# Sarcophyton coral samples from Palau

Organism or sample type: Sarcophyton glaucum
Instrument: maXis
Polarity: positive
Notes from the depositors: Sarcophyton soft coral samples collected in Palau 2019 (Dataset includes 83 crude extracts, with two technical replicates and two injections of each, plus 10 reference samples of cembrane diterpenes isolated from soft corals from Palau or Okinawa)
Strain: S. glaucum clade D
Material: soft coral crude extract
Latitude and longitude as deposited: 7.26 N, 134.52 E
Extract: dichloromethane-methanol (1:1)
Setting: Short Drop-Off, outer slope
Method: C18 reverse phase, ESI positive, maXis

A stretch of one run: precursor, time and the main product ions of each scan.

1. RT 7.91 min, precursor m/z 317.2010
81.0412	31
91.0263	46
93.0417	54
105.0440	72
107.0592	88
119.0611	94
121.0776	44
131.0612	60
133.0775	100
135.0578	40
143.0635	64
145.0797	62
147.0952	65
157.0804	63
159.0947	60
161.0743	73
169.0811	36
171.0954	47
177.0721	40
183.0983	31
185.1150	31
197.1130	46

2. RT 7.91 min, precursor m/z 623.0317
269.9229	4
325.2056	5
331.9451	9
333.9404	4
339.1854	4
351.9506	5
373.9573	4
393.9647	16
413.9720	10
415.9677	9
455.9833	14
475.9911	16
477.9867	29
478.9833	4
540.0043	90
541.0067	8
558.0150	26
621.3928	5
623.0313	100

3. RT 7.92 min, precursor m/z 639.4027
173.0759	4
262.2386	6
280.2518	4
309.2066	5
323.1880	13
324.1955	6
325.2039	100
326.2061	21
327.2176	5
337.1661	5
338.1781	8
339.1823	12
341.1971	9
353.1630	4
355.1778	4
356.1851	5
357.1927	5
500.4782	11
518.4921	10
623.4035	4
637.3862	13
639.4025	50

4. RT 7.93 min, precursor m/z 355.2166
95.0574	3
105.0436	3
107.0579	4
143.0652	3
148.0617	3
157.0830	3
183.0628	4
225.1119	3
230.1228	6
353.1856	3
355.2167	100

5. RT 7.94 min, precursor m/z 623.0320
125.9673	4
269.9253	4
287.9366	4
289.9312	5
325.2051	4
331.9446	10
333.9380	4
341.1997	8
351.9512	7
353.9490	4
393.9637	22
413.9709	12
415.9667	10
455.9817	13
457.9777	6
475.9886	20
477.9855	33
478.9804	4
540.0036	83
541.0053	10
558.0153	26
623.0322	100

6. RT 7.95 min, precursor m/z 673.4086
187.0546	6
188.0632	6
193.1021	8
213.0723	38
231.0833	6
255.1227	20
311.1512	5
339.1844	22
340.1916	100
341.1980	52
342.2000	8
343.2175	5
355.1782	10
355.2163	13
356.1875	48
357.1947	30
358.1980	6
371.1732	14
546.5259	5
671.4055	9
671.5055	7
673.4094	70

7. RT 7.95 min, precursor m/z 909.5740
184.0562	3
282.9634	2
390.0248	4
445.2683	1
459.3008	19
460.3106	3
473.2496	3
473.2976	2
474.2462	2
501.2426	9
548.5370	2
656.3315	2
755.4484	2
849.5478	8
850.5660	4
851.5497	7
852.5767	3
905.5306	20
906.5306	40
907.5336	17
907.7881	2
909.5742	100

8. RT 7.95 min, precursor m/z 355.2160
107.0575	3
133.0764	4
183.0986	4
230.1226	5
339.1791	4
353.1654	4
355.2152	100

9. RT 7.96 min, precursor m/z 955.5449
517.2717	1
679.3317	11
680.3367	4
681.3383	1
793.4873	1
794.4901	1
955.5442	100

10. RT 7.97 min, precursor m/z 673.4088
188.0615	5
193.1030	6
213.0719	37
214.0758	5
231.0850	4
255.1221	15
262.2407	3
270.1467	4
339.1844	12
340.1914	100
341.1975	39
342.2014	5
343.2134	3
355.1798	6
355.2163	5
356.1873	47
357.1938	25
358.1975	5
359.2104	3
671.3992	6
671.5092	7
673.4083	53

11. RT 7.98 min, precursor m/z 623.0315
289.9322	6
331.9441	10
341.1990	4
351.9539	6
353.9485	4
393.9642	15
413.9710	10
415.9647	10
455.9830	13
457.9776	5
475.9892	14
477.9863	27
540.0035	70
541.0054	9
558.0157	23
623.0316	100

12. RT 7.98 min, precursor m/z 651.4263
84.9990	8
107.0596	8
119.0610	8
135.0941	9
147.0944	10
157.0835	9
161.0772	10
163.0912	11
165.0707	100
166.0732	12
281.1744	9
299.1906	26
317.2012	18
337.1708	11
339.1855	12
353.1646	8
355.1823	8
523.5262	25
524.5273	9
648.4631	13
649.4089	14
649.4396	14

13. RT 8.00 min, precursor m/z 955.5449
341.2009	1
347.0852	1
390.0216	1
502.4879	1
639.4034	1
640.4161	1
641.4241	1
643.4409	1
653.3176	3
654.3168	2
655.3186	1
679.3329	5
680.3300	2
681.3365	1
705.3459	1
793.4897	1
952.5999	1
953.5399	1
953.6016	1
955.5444	100

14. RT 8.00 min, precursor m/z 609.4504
93.0411	27
95.0579	25
119.0613	31
131.0624	26
133.0776	46
135.0936	48
145.0789	40
147.0958	45
159.0965	39
161.1134	31
171.0974	26
173.1121	26
187.1285	28
201.1465	30
285.2092	27
307.2154	62
308.2218	32
333.2331	26
338.1744	25
341.1981	27
607.4037	49
609.4475	100

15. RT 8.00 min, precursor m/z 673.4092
193.1030	13
213.0731	24
262.2398	22
327.1814	14
339.1849	45
340.1907	55
341.2002	75
342.2020	14
343.2132	32
355.1793	48
355.2149	56
356.1870	100
357.1935	74
358.1977	17
359.2112	31
371.1770	26
373.1938	11
528.5120	19
546.5189	19
670.4188	13
671.4242	52
673.4111	95

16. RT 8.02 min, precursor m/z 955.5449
307.2180	1
341.1991	1
347.0861	1
355.1760	1
491.2550	1
543.2886	1
639.3954	1
641.4184	1
653.3163	8
654.3162	3
655.3293	1
679.3328	1
680.3280	1
705.3486	3
706.3542	1
793.4901	1
794.4895	1
952.6396	1
953.6146	1
955.5443	100

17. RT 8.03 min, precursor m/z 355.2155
93.0405	6
107.0583	6
148.0673	5
198.1203	4
215.1268	5
220.9171	4
230.1305	4
353.2072	4
355.2166	100

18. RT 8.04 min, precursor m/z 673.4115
213.0714	19
262.2411	35
325.1670	18
325.2046	18
339.1847	53
340.1923	46
341.1984	99
342.2021	23
343.2166	74
355.1810	64
355.2162	86
356.1868	100
357.1940	70
358.1963	19
359.2094	45
371.1786	38
373.1911	21
528.5118	39
546.5233	49
547.5206	16
671.3981	63
671.4240	62

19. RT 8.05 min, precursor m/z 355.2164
105.0462	4
107.0591	5
121.0766	4
123.0945	4
147.0929	4
159.0975	10
163.0519	6
177.0729	5
197.1215	5
353.1606	7
355.2168	100

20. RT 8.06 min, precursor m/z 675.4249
317.1593	18
327.1905	14
339.1861	50
340.1874	17
341.2003	100
342.2035	28
343.1808	13
343.2141	59
355.1779	32
355.2195	27
356.1862	54
357.1938	72
359.2107	27
371.1738	30
373.1925	24
507.2677	17
529.5127	16
547.5232	13
548.5299	14
672.4334	19
673.4294	56
675.4276	63

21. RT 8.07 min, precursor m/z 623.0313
269.9260	4
289.9331	5
331.9455	13
337.1662	4
339.1822	6
341.1993	8
351.9504	8
353.9478	5
393.9636	17
413.9713	13
415.9646	11
455.9837	19
457.9806	6
475.9907	24
477.9859	34
478.9849	4
540.0042	88
541.0068	9
558.0143	35
581.4335	7
607.4122	5
623.0321	100

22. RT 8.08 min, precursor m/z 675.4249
193.1013	14
262.2390	10
311.1885	11
327.1828	12
339.1849	49
340.1876	15
341.2003	100
342.2047	27
343.2149	41
355.1799	27
355.2143	16
356.1872	71
357.1957	64
358.2008	16
359.2112	25
371.1750	16
373.1886	17
375.2076	11
529.5194	11
672.4320	17
673.4184	42
675.4263	46

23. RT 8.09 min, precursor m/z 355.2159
95.0576	4
108.0609	3
109.0751	4
119.0615	5
135.0937	3
137.0697	3
147.0986	4
148.0627	7
159.0973	4
161.1099	7
163.0563	5
169.0469	3
215.1613	3
219.0383	3
230.1240	7
269.2956	3
275.1183	4
297.1382	3
312.3116	5
355.2145	100

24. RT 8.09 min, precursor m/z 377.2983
79.0251	4
95.0590	12
107.0590	4
109.0383	5
119.0617	6
123.0563	70
124.0592	9
133.0776	6
135.0590	8
137.0736	7
145.0795	4
151.0907	4
159.0956	7
173.1120	5
179.1246	24
303.2209	8
321.2322	68
322.2361	9
335.2485	4
359.2849	13
375.2133	5
377.2974	100

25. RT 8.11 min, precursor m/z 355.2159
93.0450	4
95.0590	3
98.9503	4
109.0752	6
119.0598	8
128.0387	4
131.0628	4
143.0589	4
145.0796	4
157.0827	7
181.0651	4
187.1303	4
200.1357	4
241.0265	4
312.3126	6
355.2171	100

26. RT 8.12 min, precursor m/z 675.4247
311.1864	40
317.1633	26
327.1821	22
339.1831	60
340.1890	25
341.2003	76
342.2023	22
343.2113	45
355.1783	40
355.2163	29
356.1868	58
357.1938	79
359.2112	34
371.1734	30
373.1880	27
529.5187	21
530.5325	18
547.5270	19
548.5390	25
672.4362	26
673.4211	62
675.4274	100

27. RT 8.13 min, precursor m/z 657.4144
231.0843	4
278.2727	5
325.2014	7
339.1840	23
340.1884	7
341.1994	100
342.2034	24
343.2146	11
353.1996	5
355.1799	22
355.2101	8
357.1947	15
359.2111	5
369.1951	4
371.1766	8
373.1898	6
516.5078	5
534.5236	9
654.5657	17
655.4105	18
655.5663	9
657.4147	66

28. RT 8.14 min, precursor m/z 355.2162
69.0391	5
90.9457	6
99.0357	5
121.0806	5
145.0755	4
145.9457	4
148.0651	7
159.0916	5
161.1119	6
161.9680	4
204.9691	4
205.1071	4
223.0788	5
355.2162	100

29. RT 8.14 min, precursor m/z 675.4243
311.1866	16
317.1640	21
327.1852	15
339.1837	36
340.1883	18
341.1996	100
342.2017	29
343.2143	35
355.1801	28
355.2152	28
356.1865	90
357.1945	88
358.1993	16
359.2116	39
371.1744	40
373.1882	20
375.2086	16
477.2918	22
547.5256	20
672.4418	23
673.4175	78
675.4305	80

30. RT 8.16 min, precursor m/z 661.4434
271.1192	30
325.2032	52
326.2115	18
327.1814	14
327.2187	18
339.1848	30
341.1996	58
342.2048	23
343.2146	44
355.1811	27
356.1823	14
357.1953	65
358.1987	18
359.2104	55
516.5114	22
534.5232	21
535.5272	13
573.3574	27
574.3561	16
658.4212	54
659.4312	100
661.4421	60

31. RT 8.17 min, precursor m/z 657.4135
325.2055	18
327.1825	12
339.1844	55
340.1890	20
341.1996	67
342.2033	18
343.2139	15
355.1796	45
355.2167	18
356.1847	10
357.1948	33
359.2114	15
369.1930	11
371.1794	16
371.2048	13
373.1895	14
516.5170	13
534.5221	18
654.5652	38
655.4105	52
655.5718	27
657.4192	100

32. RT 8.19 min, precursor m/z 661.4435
278.2721	9
297.1927	10
325.2056	31
327.1848	10
327.2162	13
339.1833	31
341.2004	40
342.2063	22
343.2142	29
355.1807	33
356.1835	16
357.1956	50
358.1978	12
359.2119	38
360.2150	12
373.1894	15
375.2043	11
516.5103	17
534.5205	15
658.4173	28
659.4295	100
661.4412	61

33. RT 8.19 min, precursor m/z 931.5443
104.0822	6
159.0968	3
161.1133	3
184.0528	5
325.2046	4
327.2177	3
344.1846	4
566.5498	16
567.5497	9
613.4416	4
679.3275	10
765.4647	10
766.4641	5
873.5351	5
927.5635	3
928.5397	3
928.5943	4
928.6408	4
928.7117	6
929.6149	6
929.6736	7
931.5463	100

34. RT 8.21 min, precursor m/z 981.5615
679.3317	8
680.3343	3
681.3321	1
705.3466	3
706.3496	1
819.5049	1
820.5151	1
981.5609	100

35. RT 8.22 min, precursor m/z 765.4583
105.0434	2
128.1179	2
133.0799	3
146.9581	3
184.0549	100
185.0568	3
203.1667	2
385.2293	2
401.2246	3
428.3673	18
429.3706	4
484.3994	2
489.2419	15
490.2421	6
517.2731	14
518.2819	4
707.5214	2
709.5196	3
762.5656	4
763.4910	6
763.5685	3
765.4576	91

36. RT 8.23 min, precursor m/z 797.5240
91.0269	2
104.0806	3
119.0605	2
121.0775	2
131.0633	2
133.0786	2
147.0953	2
157.0789	1
159.0960	2
161.1108	2
171.0971	1
175.1273	2
184.0548	100
185.0575	7
199.1305	2
201.1485	2
267.1985	3
285.2102	2
333.2321	10
334.2318	2
359.2475	3
795.6167	1

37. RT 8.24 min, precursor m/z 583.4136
105.0430	45
119.0609	80
121.0767	56
133.0782	59
143.0636	68
145.0784	100
157.0799	88
159.0967	50
169.0821	66
171.0966	91
173.1127	64
183.0977	82
185.1143	63
195.0995	62
197.1154	67
199.1327	62
209.1160	88
221.1362	46
223.1332	58
235.1330	54
261.1499	57
283.1944	46

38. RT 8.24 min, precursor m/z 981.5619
183.1001	1
300.1934	1
339.1874	2
341.1982	2
342.2044	1
355.2171	1
357.1884	2
645.4356	2
660.4314	1
661.4426	1
675.3964	1
679.3337	7
680.3319	3
705.3508	4
706.3604	1
977.6326	1
977.6992	1
978.6714	2
979.5618	1
979.6367	3
979.7997	1
981.5620	100

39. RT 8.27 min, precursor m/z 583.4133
81.0417	51
85.0010	51
107.0605	54
119.0624	73
121.0756	61
133.0772	95
145.0793	100
149.1113	71
157.0804	73
159.0958	75
161.1131	60
169.0815	59
171.0965	90
173.1134	78
185.1137	55
197.1148	71
199.1315	80
221.1169	62
223.1329	58
267.1975	51
269.2171	48
583.4208	65

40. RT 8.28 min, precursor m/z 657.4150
325.2070	31
327.2189	14
339.1826	71
340.1885	14
341.1998	95
342.2031	17
343.2132	26
353.1970	13
355.1811	51
356.1840	16
357.1946	38
359.2093	17
369.1960	18
371.1741	23
373.1890	26
516.5105	18
534.5231	20
654.4149	15
654.5691	74
655.4183	90
655.5704	20
657.4142	100

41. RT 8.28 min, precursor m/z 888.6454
104.0809	51
105.0839	4
132.0768	7
184.0543	29
309.2056	5
482.3575	32
483.3590	11
502.4951	6
510.3906	29
511.3928	7
518.4907	8
520.5042	10
544.3188	5
572.3492	6
701.6115	14
702.6158	11
870.6011	11
871.6044	8
872.5989	4
886.5719	7
886.6213	9
888.6436	100

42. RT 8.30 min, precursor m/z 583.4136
84.9994	63
107.0593	43
121.0780	49
133.0780	81
135.0948	53
145.0803	59
147.0949	37
149.1098	60
157.0795	56
159.0950	100
171.0967	53
173.1118	89
181.0813	45
185.1130	62
195.0998	49
199.1301	61
211.1317	55
225.1494	36
227.1649	47
269.1652	80
269.2178	47
581.4320	42

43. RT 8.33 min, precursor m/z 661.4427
191.0501	8
278.2711	8
325.2036	28
327.2173	8
339.1862	9
341.1995	25
342.2049	7
343.2149	11
355.1792	18
356.1804	6
357.1949	22
359.2110	15
371.1778	9
373.1868	9
375.2057	6
493.2885	14
494.2900	6
516.5092	11
534.5201	7
658.4203	21
659.4288	100
661.4442	51

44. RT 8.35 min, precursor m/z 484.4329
81.0422	2
84.9997	46
105.0446	2
109.0737	4
137.1100	3
144.0784	5
158.9648	2
161.1115	3
168.0804	2
173.1160	2
184.0565	2
189.1455	2
213.1494	2
264.2550	2
325.2028	2
341.3346	2
415.2694	5
425.3595	13
426.3627	7
441.2569	2
481.3649	3
484.4323	100

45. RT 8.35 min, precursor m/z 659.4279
310.1790	4
325.2025	10
327.1874	6
327.2192	7
339.1852	16
340.1905	7
341.1996	32
342.2016	7
343.2145	14
355.1815	17
357.1957	13
359.2096	12
371.1771	8
371.2143	5
373.1928	7
375.2089	4
516.5140	7
534.5190	10
656.4292	17
656.5655	5
657.4179	45
659.4282	100

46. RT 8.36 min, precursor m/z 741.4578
104.0806	5
107.0605	2
124.9772	2
135.0941	4
145.0794	3
161.0765	2
173.1138	2
184.0544	100
185.0587	3
211.1311	2
307.2188	3
371.1764	2
428.3745	4
491.2608	21
492.2598	7
555.4937	3
556.4991	2
613.5577	3
681.4923	2
738.5551	7
739.5278	2
741.4588	86

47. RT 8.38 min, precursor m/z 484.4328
81.0399	2
84.9997	67
86.0026	2
95.0581	2
97.0752	1
104.0794	2
111.0922	1
115.0516	2
121.0766	2
123.0935	2
144.0804	9
157.0828	2
176.9795	2
184.0580	2
191.0966	1
311.1382	2
323.3206	3
341.3365	2
425.3564	13
426.3590	6
441.2692	2
484.4328	100

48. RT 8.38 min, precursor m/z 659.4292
278.2737	11
309.1706	11
325.2039	25
327.1817	12
339.1833	49
340.1863	13
341.1998	92
342.2031	20
343.2158	22
355.1787	34
356.1865	11
357.1954	37
359.2118	29
371.1774	24
371.2120	52
372.2134	17
373.1909	16
516.5111	15
534.5219	18
656.4280	33
657.4167	100
659.4288	91

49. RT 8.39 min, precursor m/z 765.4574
104.0816	2
146.9613	3
184.0548	100
185.0581	5
309.2066	3
341.2003	2
356.2550	2
428.3689	14
429.3721	3
463.2515	3
484.4047	2
491.2609	3
515.2579	5
563.5341	2
707.5079	2
709.5190	7
710.5170	2
762.4954	7
762.5882	4
763.4979	17
763.5875	4
765.4586	25

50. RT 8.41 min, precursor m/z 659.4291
278.2741	8
325.2031	14
327.1835	8
327.2159	7
339.1839	21
341.1992	100
342.2037	21
343.2126	15
355.1802	25
356.1814	8
357.1947	22
359.2109	15
371.1767	24
371.2118	81
372.2157	14
373.1895	10
533.3226	7
534.5221	12
656.4202	17
656.5656	6
657.4156	75
659.4288	54

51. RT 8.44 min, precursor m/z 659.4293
323.1904	9
325.2029	19
327.1841	12
327.2200	9
339.1857	24
341.2008	79
342.2032	16
343.2149	20
355.1790	36
356.1846	15
357.1955	29
358.1949	11
359.2129	17
371.1780	26
371.2098	30
372.1807	10
372.2160	11
373.1920	18
534.5168	9
656.4246	19
657.4150	100
659.4285	85

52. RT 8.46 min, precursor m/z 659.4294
325.2040	24
327.1828	11
327.2194	22
339.1840	29
341.1995	84
342.2023	21
343.1804	13
343.2139	26
353.1665	11
355.1797	38
356.1834	18
357.1955	34
359.2124	37
371.1756	21
371.2122	38
373.1895	14
375.2055	13
573.3553	12
656.4116	27
656.5764	11
657.4353	89
659.4313	100

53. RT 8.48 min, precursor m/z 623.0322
289.9327	5
309.2085	14
310.2149	4
325.2032	7
331.9437	8
337.1684	9
338.1743	6
339.1853	20
351.9515	7
393.9629	15
413.9710	10
415.9661	10
455.9833	15
475.9903	17
477.9850	29
540.0044	80
541.0057	9
558.0131	26
620.4095	10
620.9111	7
621.4142	5
623.0315	100

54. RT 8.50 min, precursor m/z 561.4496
91.0251	7
95.0584	12
105.0414	9
121.0763	11
133.0777	22
145.0799	12
147.0954	20
187.1302	10
203.1634	10
213.1480	44
231.1603	32
257.2337	9
282.2661	17
303.1421	11
305.1998	25
310.2984	16
313.2634	100
314.2664	20
457.2898	19
459.2975	8
559.1242	10
559.4016	21

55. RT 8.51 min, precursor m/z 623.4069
289.9316	4
309.2081	100
310.2106	24
331.9455	11
337.1682	33
338.1718	8
339.1846	5
351.9520	8
353.9474	3
355.1795	5
373.9553	4
393.9641	17
413.9710	11
415.9663	10
455.9836	13
475.9881	16
477.9857	25
478.9817	3
540.0034	72
541.0063	8
558.0140	22
623.4071	23

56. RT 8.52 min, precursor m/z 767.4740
135.0945	1
159.0981	1
161.1115	1
171.0979	1
184.0550	16
185.0576	1
243.0715	1
307.2196	1
331.2176	1
333.2350	2
428.3700	1
491.2578	15
492.2606	4
493.2636	1
517.2747	9
518.2794	3
519.2808	1
709.5162	1
764.5687	1
765.4745	1
765.5113	1
767.4733	100

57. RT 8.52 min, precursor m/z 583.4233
107.0596	74
109.0753	51
119.0606	74
121.0771	60
131.0619	46
133.0777	66
135.0928	76
145.0792	72
147.0947	78
149.1119	54
157.0794	57
159.0958	81
161.1112	72
173.1130	77
175.1282	56
185.1134	54
187.1294	45
215.1638	47
241.1803	63
259.1928	59
307.2165	93
333.2325	100

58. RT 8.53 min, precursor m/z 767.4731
133.0773	1
135.0937	1
149.1112	1
159.0956	1
161.1124	2
175.1288	1
184.0549	17
215.1618	1
241.1802	1
257.1762	1
259.1924	1
307.2132	1
331.2167	1
333.2332	3
428.3670	1
491.2578	19
492.2617	6
493.2651	1
517.2732	14
518.2773	4
709.5189	1
767.4727	100

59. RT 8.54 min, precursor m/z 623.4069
289.9303	5
291.9286	3
309.2083	100
310.2108	24
329.9478	4
331.9456	7
337.1672	32
338.1725	8
351.9520	7
355.1796	11
393.9627	15
413.9699	7
415.9665	8
455.9828	15
457.9801	5
475.9902	12
477.9845	26
478.9832	4
540.0038	67
541.0063	7
558.0150	19
623.4059	22

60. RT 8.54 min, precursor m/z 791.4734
84.9996	1
104.0803	1
124.9755	1
132.0768	1
161.1116	1
184.0549	16
203.0349	1
243.0695	2
297.1682	1
333.2311	1
428.3682	1
495.2854	1
515.2590	17
516.2604	5
517.2751	15
518.2771	6
519.2816	2
788.5714	1
789.5113	1
789.5764	2
791.4728	100
